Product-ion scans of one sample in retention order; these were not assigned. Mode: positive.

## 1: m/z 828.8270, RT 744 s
[
158.9636/15
161.0585/16
162.9481/17
200.9456/14
201.9625/14
226.9523/100
227.9534/18
242.9326/17
268.9602/17
284.0157/15
294.9385/34
295.1470/17
336.9250/14
352.8936/35
354.9047/15
362.9258/22
363.9411/15
366.9085/18
411.1969/15
420.8839/45
421.9035/16
422.8865/23
430.9123/23
434.8922/21
448.8757/14
475.9451/22
488.8693/28
490.8700/25
498.8983/19
540.8989/25
557.8970/15
558.8601/16
607.0740/19
608.8668/21
676.8620/14
757.4152/16
]

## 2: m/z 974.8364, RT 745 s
[
129.9843/8
158.9655/21
200.9567/10
226.9514/44
266.9630/7
294.9386/14
360.8455/8
362.9274/32
365.9367/10
401.9191/8
406.9620/8
409.1127/11
430.9109/100
431.9261/10
432.9336/9
465.2338/8
498.9049/69
499.9155/8
507.1309/7
526.9461/8
530.8914/7
540.4767/8
566.8908/42
567.9027/8
568.8965/10
569.8610/7
634.8765/32
635.8809/17
702.8635/31
703.8736/14
769.7934/9
770.8180/14
813.8676/8
839.7380/7
906.8169/8
969.7682/8
]

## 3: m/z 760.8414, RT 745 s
[
117.0281/14
135.0031/23
158.9652/39
178.1136/18
200.9496/17
202.9902/13
216.9208/16
226.9526/100
247.0892/17
265.9671/28
270.9775/17
284.9164/19
286.9745/16
294.9405/18
333.1290/16
336.9274/25
352.8949/21
354.9023/24
362.9215/19
369.8838/20
420.8877/37
421.9031/15
430.9146/17
434.8903/16
465.1093/18
474.9335/17
488.8784/29
505.3532/14
514.8882/19
532.8604/16
540.8807/25
608.8915/16
643.8961/14
676.8648/17
705.8423/15
757.5020/21
]

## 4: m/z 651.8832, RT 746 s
[
107.9660/12
158.9662/24
160.9674/12
163.0753/10
175.0304/13
200.9512/13
216.9311/9
221.1488/14
226.9492/100
228.9588/9
239.9619/13
242.9229/21
243.9412/38
247.0611/13
249.1582/12
255.1149/14
265.9610/20
268.9534/10
270.9775/13
286.9172/10
291.1295/11
294.9327/14
310.0001/13
310.9352/22
350.9043/11
360.1125/9
362.9206/13
379.9150/10
430.9112/19
445.0842/10
448.9427/10
462.8801/12
465.7877/9
472.9054/10
649.4603/11
649.5664/11
]

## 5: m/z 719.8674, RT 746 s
[
106.9490/14
108.8467/14
134.0222/15
158.9646/11
200.9561/13
216.9252/14
226.9531/100
227.8940/12
242.9310/25
243.9408/29
244.9842/12
294.9407/11
305.2182/18
308.9952/15
310.9299/24
325.0745/17
362.9265/36
378.9110/16
379.0106/13
379.9160/14
380.9001/15
430.9198/20
446.9002/14
448.9174/15
464.9119/14
472.9034/14
508.9252/21
583.3130/18
598.8683/13
628.9550/12
653.5267/13
657.6114/13
660.8274/13
665.8557/20
682.8374/13
717.4903/12
]

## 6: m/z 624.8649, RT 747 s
[
118.9845/12
135.0099/18
150.1247/10
158.9649/32
200.9522/62
208.9477/11
211.0531/11
216.9247/37
218.9162/32
219.9161/13
226.9513/100
227.9388/5
232.9264/6
264.1378/13
265.9652/13
270.9869/17
284.9116/16
336.9343/11
352.8929/21
353.0469/15
353.9310/15
354.9004/14
362.9386/11
366.8983/14
375.2495/9
399.2180/12
415.2778/19
420.8852/8
422.8718/11
475.8658/13
503.8147/11
559.4846/14
560.3652/14
621.3807/15
621.5394/10
]

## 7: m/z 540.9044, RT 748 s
[
135.0000/14
135.0494/18
171.0668/16
200.9524/100
226.9512/61
227.0416/17
251.1223/15
265.9624/41
268.9393/33
268.9632/12
270.9783/34
279.2029/12
336.9256/55
337.9269/11
338.9662/9
339.0321/12
340.3049/12
345.2162/11
362.9430/10
366.9005/11
377.2614/16
379.9212/14
390.2314/11
401.9311/12
404.9050/14
405.9108/12
426.2185/11
428.0818/11
430.8946/10
436.8979/9
447.8976/12
462.8673/12
475.9446/11
517.2468/11
538.2720/10
539.3900/11
]

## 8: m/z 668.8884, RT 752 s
[
158.9605/29
200.9600/19
226.9512/100
265.9630/13
270.9749/23
276.9435/16
294.9381/14
295.9377/15
297.1646/13
313.1378/14
321.3114/15
336.9165/14
337.9381/16
354.9017/13
362.9257/51
365.9300/18
394.8886/15
394.9405/15
396.8949/23
404.9660/14
430.9146/56
431.4989/12
434.8997/14
465.2122/24
498.8951/24
502.8834/21
524.3922/17
528.3359/15
536.1100/17
566.8942/21
573.1451/14
600.5170/16
624.8456/15
634.8783/27
666.4152/14
666.5764/17
]

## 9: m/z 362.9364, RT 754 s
[
90.9772/8
91.9822/6
157.9193/7
158.9634/100
159.1295/5
159.9742/9
192.0275/5
193.0023/9
226.9498/21
227.2607/5
230.0600/25
231.0627/3
232.0623/20
241.0732/12
263.1593/10
271.3316/7
289.7966/8
291.2281/8
315.0276/8
345.2386/4
346.2155/7
361.2352/9
]

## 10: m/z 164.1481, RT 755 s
[
94.0744/8
105.0557/9
106.0658/15
107.0718/7
108.8571/3
115.0494/8
115.0644/4
117.0518/6
117.8498/2
120.0804/32
121.0855/17
121.9355/5
132.0801/7
133.0738/6
134.0974/90
135.1045/100
136.0736/5
136.1083/8
137.1203/6
146.0966/20
147.8391/4
148.1135/15
148.8402/4
149.1193/17
150.1197/8
]

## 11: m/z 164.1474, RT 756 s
[
94.0669/6
105.0560/5
106.0659/7
107.0789/2
120.0803/24
120.1012/7
120.1557/4
121.0915/14
133.0750/7
134.0963/62
135.1046/100
135.9509/3
135.9695/4
136.1078/12
137.1089/4
146.0976/8
147.1028/7
148.1151/24
149.1193/35
150.0912/4
150.1253/6
160.1055/7
164.1442/30
]

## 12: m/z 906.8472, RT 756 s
[
158.9658/10
226.9530/36
227.9541/6
268.9607/5
270.9716/6
294.9399/11
327.1850/6
362.9296/47
374.2995/5
378.9185/7
404.9341/9
414.8741/5
421.2504/5
428.8986/5
428.9480/5
430.9147/100
431.9118/7
432.8993/5
432.9265/13
433.3158/8
447.9029/6
472.8942/5
498.9043/39
499.9098/9
566.8925/12
571.0794/8
634.8763/11
636.8974/5
638.2290/6
640.8260/5
695.8444/6
702.8304/6
718.8842/5
765.2853/6
773.8647/7
839.8474/6
]

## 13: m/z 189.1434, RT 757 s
[
106.0681/12
106.9060/9
108.8989/8
119.0740/14
123.0813/10
133.0887/13
134.0974/100
135.1059/15
144.0887/14
146.0831/8
148.1082/16
149.1208/28
150.1249/10
159.0897/10
160.1105/10
173.0879/9
173.1102/10
174.1053/10
179.8369/9
189.1431/9
]

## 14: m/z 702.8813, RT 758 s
[
129.9850/3
158.9657/15
221.0583/2
226.9542/100
227.9595/5
228.9579/5
228.9992/2
294.9413/12
297.0284/2
349.9525/2
362.9289/21
363.9326/3
430.9203/16
453.2946/3
458.9433/2
469.2930/2
633.4534/2
638.8632/3
654.8741/2
672.4385/3
699.4998/2
700.6530/2
]

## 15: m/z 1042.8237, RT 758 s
[
149.0231/13
158.9620/15
174.9392/14
178.0962/10
226.9529/100
294.9349/8
342.1964/15
362.9314/11
394.4435/11
397.1953/8
409.1632/12
430.9204/49
431.9221/10
437.1825/12
495.1893/9
498.9093/32
565.2226/10
566.8885/49
567.8965/13
585.0237/10
605.9004/10
634.8888/28
637.8538/11
684.8083/10
685.4301/9
702.8674/15
703.8539/8
704.8871/11
705.8726/10
733.8883/11
770.8666/22
771.8475/9
838.8592/10
906.8288/14
982.8132/8
1032.7705/9
]

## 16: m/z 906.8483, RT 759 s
[
158.9634/24
226.9533/70
226.9981/12
242.9197/11
284.9974/10
294.9409/28
295.9355/10
315.1108/9
336.9195/10
362.8770/11
362.9288/92
363.9317/15
366.1447/12
429.2465/12
430.9188/100
431.4924/11
431.9193/17
432.0921/8
432.9200/13
498.9065/66
499.9098/8
507.1028/8
509.1350/10
565.1332/8
566.8872/55
567.8978/14
634.8730/23
637.8796/9
650.8677/8
662.3622/8
705.8151/12
770.8654/10
774.8368/8
776.9766/9
832.8199/9
838.8267/14
]

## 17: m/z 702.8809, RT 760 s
[
90.9793/2
158.9633/16
160.9805/2
200.1287/3
200.9503/5
216.9242/2
226.9530/100
227.9561/3
228.9554/4
255.9428/2
294.9408/8
311.9312/2
338.9305/2
354.0551/2
357.2791/2
362.9272/23
363.1488/2
363.9396/3
367.1837/3
399.2516/2
430.9177/15
431.9168/2
521.4571/2
556.0983/2
624.8560/2
632.8660/2
634.8651/3
]

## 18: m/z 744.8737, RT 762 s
[
158.9674/31
200.9525/18
226.9493/100
265.9614/33
266.9660/16
270.9703/17
272.9794/19
336.9276/23
338.9769/26
350.9190/20
362.9333/28
383.2257/15
401.9348/15
401.9627/18
404.9171/51
405.9145/15
406.9559/22
412.9050/20
420.8773/15
430.9066/39
446.9080/16
454.8822/22
465.2163/19
469.9288/32
472.9025/66
474.9030/19
474.9585/17
475.9399/15
537.9300/19
540.8934/60
583.8895/28
608.8604/28
624.8835/20
634.8377/17
719.8425/18
733.9485/15
]

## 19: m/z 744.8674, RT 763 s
[
90.9753/22
134.0938/18
158.9621/31
200.9506/15
226.9520/40
227.0029/16
265.9636/34
294.9441/16
311.9271/17
336.9213/33
338.9299/21
362.9391/18
370.8877/20
379.9220/16
401.9437/31
402.9576/22
404.9188/100
406.9675/15
432.9175/16
468.8988/17
470.9221/18
472.9063/43
498.9320/18
539.9222/17
540.0471/18
540.4819/18
540.8927/50
541.9111/17
566.8726/24
566.9025/21
607.5743/17
608.8625/16
608.8773/20
634.8897/16
650.8795/19
692.8438/17
]

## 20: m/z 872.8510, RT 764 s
[
158.9668/36
159.9667/19
174.9358/18
226.9502/100
227.9544/16
231.1384/12
242.9185/15
243.9408/23
280.1284/18
294.9290/19
336.9214/15
362.9268/39
430.9126/51
431.9202/14
432.9341/13
465.2257/12
472.9021/12
488.8658/14
498.9007/18
506.1012/14
531.4700/13
547.4303/13
558.8649/13
567.8964/11
569.3915/15
572.0967/11
587.5414/14
597.8808/12
598.8593/11
599.8532/12
601.7899/12
619.5184/12
712.8395/16
770.6283/18
838.8296/19
870.7346/18
]

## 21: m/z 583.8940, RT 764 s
[
106.9491/16
132.9875/11
135.0056/14
139.0709/11
158.9648/30
159.9667/12
174.9367/23
175.9483/11
200.9516/14
201.1290/10
201.1657/16
226.9523/100
227.9561/16
228.9530/14
240.9219/14
242.9340/28
243.9389/18
294.9440/17
298.9234/14
314.0325/16
315.0031/22
320.8011/17
336.9170/16
367.2174/13
401.1937/11
423.1963/15
451.2696/18
465.2772/13
469.3600/15
480.0264/12
497.2043/14
503.2890/22
515.4882/14
580.4141/12
581.3782/11
581.5231/11
]

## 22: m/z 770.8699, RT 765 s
[
139.0683/4
158.9644/8
217.0717/6
223.1242/5
226.9522/100
227.9573/5
228.9527/5
253.1542/4
270.9446/5
270.9741/4
283.1137/4
294.9388/25
295.9469/5
318.9178/4
336.9464/4
362.9277/77
363.9064/5
364.9360/6
365.9366/4
396.9313/4
420.8897/4
422.8845/4
430.8448/4
430.9152/41
431.9104/6
433.4719/4
447.9057/4
498.9013/8
500.9024/4
533.8621/4
566.8831/5
599.8571/5
634.8562/4
635.8663/4
640.8391/4
661.8353/3
]

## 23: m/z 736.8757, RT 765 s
[
129.8753/9
158.9700/18
226.9518/100
228.9497/10
243.9365/13
294.9586/11
353.1557/18
362.2303/9
362.9278/53
363.9406/11
378.9019/10
384.1770/13
430.9154/52
432.9086/11
437.8793/10
464.9074/13
465.2187/12
466.2085/10
471.2237/12
498.8960/9
500.9086/14
514.8504/15
531.9005/14
532.8647/11
537.9070/11
540.8929/10
546.8475/12
552.9377/10
598.8925/11
624.8538/12
634.8699/20
670.9336/12
676.7868/9
692.8322/9
698.1015/9
702.8894/21
]

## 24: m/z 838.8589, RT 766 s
[
129.9871/10
158.9640/18
173.0737/8
208.1368/5
217.0534/7
226.9516/71
227.1187/6
227.9565/8
228.9519/7
244.9220/5
265.9678/11
270.9830/5
294.9358/36
362.9261/96
363.9253/6
371.2193/5
401.9318/6
406.9484/7
420.8801/7
430.9134/100
431.9074/7
432.9663/5
444.8516/5
498.8966/41
499.8234/8
500.9023/7
566.8870/19
567.8937/5
568.9138/5
634.8730/6
644.8332/6
692.8141/5
702.8784/5
770.8491/6
777.8121/5
835.3806/5
]

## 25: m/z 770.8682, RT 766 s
[
158.9636/12
187.8277/4
226.2078/3
226.9504/100
227.9568/8
228.9470/4
229.9467/3
242.9266/4
244.9563/4
294.9354/9
295.9427/3
354.2137/3
362.3958/3
362.9265/60
363.9278/4
366.9013/4
370.8705/3
406.9564/3
430.9127/34
431.9128/5
432.9026/3
447.9253/3
472.9214/4
490.8675/3
497.3004/3
498.8957/13
499.9111/3
545.3993/3
566.8979/3
568.8835/3
570.8617/4
635.8792/3
654.8120/3
704.8529/3
705.8395/3
725.1307/3
]

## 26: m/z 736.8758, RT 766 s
[
158.9610/14
165.0141/18
174.9376/32
226.9503/100
227.9502/26
294.9373/33
310.9036/14
336.9193/17
362.9266/85
363.9242/14
372.4589/14
421.0516/16
430.9144/59
437.2825/19
446.8902/14
447.9042/16
448.8946/21
462.8698/20
464.8629/15
465.2083/16
465.2534/18
465.9019/22
488.9733/14
498.8940/16
530.8435/15
541.8820/14
573.1511/15
588.9093/17
611.8760/15
615.8453/15
636.8782/15
647.0790/14
702.8793/26
706.8339/14
733.5742/16
734.4855/15
]

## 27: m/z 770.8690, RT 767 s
[
158.9624/25
179.0735/4
183.1713/5
200.9561/3
202.9954/4
226.9519/100
227.9415/4
228.9588/4
265.9649/5
270.9801/3
271.9835/8
294.9377/14
295.9363/4
362.8093/4
362.8813/5
362.9261/72
363.9317/4
364.9276/3
388.1535/3
401.2122/3
430.0181/6
430.9125/41
431.4844/5
431.6870/4
431.8979/3
433.2639/4
498.9133/12
505.3967/3
559.1169/3
566.8184/4
566.9049/8
570.8719/5
607.9400/4
687.5867/4
698.2683/4
755.7101/4
]

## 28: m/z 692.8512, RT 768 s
[
129.9908/13
158.9734/13
159.9662/17
200.9536/46
216.9245/30
218.9183/22
226.9499/100
227.9625/13
228.9533/15
254.9331/13
281.9524/14
284.9092/16
285.9242/17
285.9532/16
287.1862/17
294.9425/13
301.2114/15
352.9050/23
354.8925/24
364.9390/14
368.8960/19
375.2144/16
404.9120/14
420.8970/20
422.8959/14
430.9065/13
464.9021/15
466.9082/16
469.9189/16
498.9124/17
545.3768/17
556.8370/13
609.8454/21
612.8174/17
689.4771/13
691.1555/26
]

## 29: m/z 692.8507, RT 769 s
[
158.9621/15
185.0387/11
200.9527/24
202.9629/13
216.9270/35
226.9528/100
227.9462/14
247.1343/11
265.9627/13
277.1795/13
284.9163/12
284.9902/16
288.8907/11
294.9309/14
295.1550/13
311.2889/11
335.2298/13
336.9276/19
337.9171/11
352.8991/13
354.8951/12
362.9305/15
366.8985/15
401.9338/12
402.9471/13
404.9176/26
406.9479/11
423.0710/15
430.9256/24
434.9012/11
436.8785/11
475.8775/11
503.8715/11
621.9255/11
690.5016/11
691.1741/18
]

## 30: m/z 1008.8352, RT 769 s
[
158.9626/13
226.9520/100
227.9642/13
242.9380/12
265.9734/9
270.9723/11
294.9499/19
297.2375/10
311.0151/13
345.1551/9
362.1982/9
362.9292/10
404.9150/12
430.9152/31
431.9094/9
445.5022/13
446.8895/9
464.8799/11
499.9168/9
530.8611/10
540.8959/10
566.8879/10
598.8403/13
600.8746/15
609.8991/10
634.8648/14
635.8747/9
667.8839/10
668.0896/11
702.8576/15
703.8644/9
752.3166/12
873.7595/11
885.6475/12
964.7754/10
974.8380/11
]

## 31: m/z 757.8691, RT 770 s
[
123.0440/15
158.9626/18
200.9513/32
203.0735/20
216.9255/15
217.0875/19
226.9532/100
243.9409/16
244.8588/16
265.9771/17
286.0226/17
294.9420/23
295.1550/16
336.9280/18
349.1672/17
352.9000/27
369.1472/15
396.2874/20
401.9410/24
418.8897/18
420.8968/21
421.9036/16
430.9234/31
464.9399/18
469.9225/15
477.2417/15
488.8867/17
499.3830/14
540.8773/17
557.0290/15
610.8972/15
619.5306/15
674.9020/14
676.8837/18
687.0805/15
755.6528/23
]

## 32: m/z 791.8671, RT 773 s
[
135.0523/21
200.9576/19
226.9512/100
227.9612/22
242.9160/28
265.9699/21
287.1040/33
295.0968/19
359.3140/22
362.9219/50
380.9559/21
394.8821/17
429.0891/23
430.9171/46
433.3291/20
447.9174/23
448.9068/17
459.8985/21
462.8994/18
497.2327/21
518.9949/24
521.1445/23
566.3062/22
583.8784/17
587.0419/19
606.9634/18
609.8695/17
611.3694/17
615.8555/22
633.5482/18
634.8663/22
653.8911/23
655.0366/18
703.4155/17
725.0351/16
745.8655/28
]

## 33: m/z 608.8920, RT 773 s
[
90.9793/6
129.9909/13
135.0031/14
158.9605/7
160.0174/8
181.0816/5
197.9751/15
200.9529/100
226.9515/9
228.9474/8
243.9445/7
245.9495/8
250.1653/7
265.9437/5
265.9657/16
266.9652/7
268.9375/5
270.9793/4
294.9357/6
336.9276/7
337.9274/5
359.2040/10
362.9175/5
378.9149/6
381.3050/6
396.6710/5
404.9182/9
427.9142/8
430.9145/5
433.2870/6
453.1622/8
567.4519/5
576.9109/5
582.8342/4
605.3945/5
606.4428/10
]

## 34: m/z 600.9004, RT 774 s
[
98.9207/16
158.9660/27
159.9696/10
200.9516/11
209.1472/8
226.9520/100
227.9591/13
228.9565/10
243.9467/14
244.9362/11
270.9849/10
294.9301/22
325.9552/13
326.9152/8
336.9255/17
351.8604/13
354.1900/10
362.9290/25
363.9191/7
397.1865/9
397.2261/11
414.2259/8
430.9205/24
431.9045/10
432.9142/13
433.8340/9
462.8901/12
464.8875/13
466.2359/12
478.8899/9
498.9171/23
500.9131/21
508.8459/14
566.8877/13
570.8749/10
599.1771/9
]

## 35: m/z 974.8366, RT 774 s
[
135.0031/9
158.9662/15
226.9516/43
265.9627/10
268.9730/10
294.9390/19
295.2253/9
296.9992/8
362.9263/51
363.9295/12
409.1972/14
420.8872/8
427.1639/9
430.9164/100
431.9279/12
432.9874/12
441.2466/11
447.8974/8
498.8971/52
499.9124/15
566.8895/69
567.8975/14
568.8870/8
631.5529/8
634.8798/21
635.8843/10
639.8824/9
648.8088/9
676.8906/9
702.8613/12
703.8844/8
704.8802/8
815.5717/8
838.8474/9
970.7350/10
974.8441/10
]

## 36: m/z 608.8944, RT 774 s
[
158.9658/20
174.9408/13
198.9586/11
200.9525/83
201.9594/14
218.9141/15
226.9548/51
243.9490/19
248.1289/13
251.1317/13
268.9529/12
270.9757/32
271.0171/16
294.9431/18
329.9944/15
334.9476/12
336.9281/100
337.9174/14
338.9699/13
343.7092/14
362.9295/15
376.9753/12
404.9187/50
405.0932/19
405.9187/11
406.9411/15
427.7688/12
430.9209/19
443.9177/13
469.9243/14
472.9007/13
514.9138/21
541.2125/13
563.3568/12
566.8808/12
606.5057/13
]

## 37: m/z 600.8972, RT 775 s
[
106.9469/7
136.1153/6
158.9645/30
174.9303/7
185.9864/7
226.9524/100
228.9557/7
272.1089/7
294.9419/21
312.9891/12
326.9088/7
331.2464/5
336.9374/9
359.6594/6
362.9226/13
363.9277/8
394.8881/11
397.2486/11
402.8731/6
404.9490/10
410.1559/9
420.8790/6
430.9138/25
431.9196/10
432.9253/6
437.1925/8
440.8662/6
458.8683/8
466.8534/9
498.9055/13
502.8663/6
534.8560/7
559.3724/7
566.8934/14
598.5128/7
598.6053/5
]

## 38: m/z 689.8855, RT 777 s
[
158.9694/17
200.9521/17
216.9175/15
226.9500/100
235.1371/13
242.9275/13
265.9689/15
270.9808/13
284.9019/18
294.9391/26
308.1493/15
318.2040/12
336.9539/15
352.8947/36
362.9281/17
397.2368/15
401.9471/12
420.8884/27
430.9094/50
489.9043/15
502.8793/16
537.8981/18
540.8690/14
566.8815/11
566.9147/13
619.5353/19
620.5187/12
622.9553/15
624.8542/14
629.7889/13
634.8934/25
635.4200/16
675.4107/15
685.3828/12
686.4425/12
687.4550/12
]

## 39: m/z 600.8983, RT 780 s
[
123.9413/14
158.9660/33
162.9480/18
226.9524/100
228.9618/14
243.9459/16
258.8988/16
294.9423/19
336.9249/18
338.1239/19
351.2846/13
354.8896/21
362.9284/47
363.9331/28
365.9443/13
369.1951/20
394.8881/15
404.9130/20
430.9183/61
431.9298/18
432.9211/18
434.8819/18
447.9101/17
464.8689/13
482.9035/14
484.8735/17
488.8695/14
498.8904/26
502.8799/14
519.8480/22
556.8524/14
563.4088/16
566.8882/16
566.9288/14
598.3842/17
598.8878/15
]

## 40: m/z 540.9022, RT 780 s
[
130.0641/6
132.9850/7
135.0030/28
158.9638/25
197.9754/15
200.8438/10
200.9537/100
202.8824/6
204.0321/9
207.8620/5
223.0975/14
225.1144/6
226.9498/37
229.0069/10
229.0430/7
242.9267/13
243.9397/5
255.1117/12
270.9835/11
301.2051/11
304.9330/14
309.1666/9
336.9190/10
336.9409/9
345.2272/8
356.1879/11
375.9519/11
406.8976/10
469.0963/5
499.3222/14
521.3054/9
538.2811/10
538.4704/11
539.2721/13
539.3436/13
]

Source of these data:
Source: Acropora yongei
MS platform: maXis
Preparation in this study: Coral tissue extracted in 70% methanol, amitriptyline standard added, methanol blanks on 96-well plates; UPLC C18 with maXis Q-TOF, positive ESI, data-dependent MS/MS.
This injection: method: C18 UPLC, positive ESI, maXis Q-TOF; material: coral tissue extract; extract: 70% methanol
Title: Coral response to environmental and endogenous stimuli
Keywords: coral, bleaching, growth, ontogeny
